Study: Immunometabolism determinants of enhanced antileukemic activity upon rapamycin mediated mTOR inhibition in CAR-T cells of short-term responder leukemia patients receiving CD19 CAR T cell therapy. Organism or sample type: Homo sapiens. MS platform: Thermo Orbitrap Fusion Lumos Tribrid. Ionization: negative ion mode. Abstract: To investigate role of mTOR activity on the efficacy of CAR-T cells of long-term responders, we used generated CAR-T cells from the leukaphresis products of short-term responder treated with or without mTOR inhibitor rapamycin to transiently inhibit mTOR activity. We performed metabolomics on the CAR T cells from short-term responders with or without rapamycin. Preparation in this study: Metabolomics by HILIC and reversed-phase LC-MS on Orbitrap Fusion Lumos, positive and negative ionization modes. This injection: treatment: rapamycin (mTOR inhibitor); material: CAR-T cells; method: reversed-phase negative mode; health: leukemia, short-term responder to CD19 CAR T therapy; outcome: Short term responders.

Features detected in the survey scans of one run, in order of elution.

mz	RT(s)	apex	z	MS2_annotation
145.9236	960	1.3e6	-
101.9338	960	1.1e6	-
116.9285	961	1.2e7	-
132.9234	961	5.1e6	-
373.0103	964	1.8e6	-
419.0327	964	9.8e5	-
259.0009	964	9.5e5	-
291.0073	964	9.3e5	-
241.0105	964	8.7e5	-
273.0165	964	7.9e5	-
405.0169	969	2.1e6	1
415.0210	970	1.0e6	-
358.9948	970	1.9e6	-
453.3951	977	9.2e5	1
351.0077	981	1.1e6	-
391.0011	989	2.2e6	-
371.0141	989	1.0e6	-
423.3845	990	1.3e6	1
307.0000	991	1.1e6	-
334.9950	991	8.1e5	-
336.9922	991	8.2e5	-
374.9894	992	8.8e5	-
286.9932	992	7.8e5	-
325.1843	993	2.4e6	-	C18H29O3S-
380.9983	993	7.7e5	-
433.0116	993	1.5e6	-
389.0049	993	1.3e6	-
367.0018	994	1.0e6	-
350.9888	994	7.7e5	-
368.9986	994	1.4e6	-
339.0072	994	1.2e6	-
386.9895	994	1.1e6	-
481.0122	994	1.0e6	-
430.9960	994	7.7e5	-
384.9930	996	9.5e5	-
355.0004	997	8.4e5	-
401.0052	998	1.6e6	-
376.9855	998	1.1e6	-
453.0181	998	1.0e6	-
403.0015	998	9.9e5	-
531.0088	998	8.0e5	-
466.9964	998	7.9e5	-
356.9984	998	2.1e6	-
339.1999	998	1.6e6	1
324.9919	998	1.0e6	-
403.0207	998	1.0e6	-
406.9962	998	9.9e5	-
431.0152	998	9.8e5	-
500.9990	998	9.1e5	-
418.9961	999	1.7e6	-
421.0117	999	1.4e6	-
449.0060	999	1.2e6	-
383.0140	999	1.1e6	-
439.0024	999	1.0e6	-
322.9941	999	9.5e5	-
280.9837	999	8.4e5	-
479.0336	999	8.0e5	-
463.0024	999	7.7e5	-
370.9948	999	7.7e5	-
265.1478	999	3.3e6	1	C12H26O4S [M-H]-
416.9996	999	1.1e6	-
503.0152	999	9.1e5	-
344.9968	999	8.1e5	-
382.9954	999	7.9e5	-
493.0120	999	7.7e5	-
311.1688	1000	3.0e6	-	C17H27O3S-
415.0024	1000	8.5e5	-
499.0028	1000	8.1e5	-
428.9995	1000	7.7e5	-
455.0139	1001	1.9e6	1
437.0233	1001	1.6e6	-
440.9985	1001	1.4e6	-
515.0146	1001	1.2e6	-
399.0083	1001	1.2e6	-
471.0086	1001	9.3e5	-
363.0068	1001	8.5e5	-
513.0183	1001	8.2e5	-
468.9925	1001	8.1e5	-
537.0174	1001	8.1e5	-
445.0117	1001	8.0e5	-
423.0078	1002	2.5e6	-
408.9922	1002	1.3e6	-
463.0219	1002	9.4e5	-
547.0210	1002	9.2e5	-
413.0052	1002	8.3e5	-
112.9856	1003	8.3e6	-	C2F3O2-
451.0023	1003	1.6e6	-
483.0084	1003	1.5e6	-
487.0202	1003	1.5e6	-
465.0178	1003	1.5e6	-
469.0295	1003	1.3e6	-
473.0048	1003	1.2e6	-
435.0079	1003	1.0e6	-
519.0265	1003	9.6e5	-
501.0359	1003	9.5e5	-
485.0244	1003	8.2e5	-
533.0052	1003	8.0e5	-
529.0304	1003	8.0e5	-
495.0084	1003	7.7e5	-
505.0111	1003	1.0e6	-
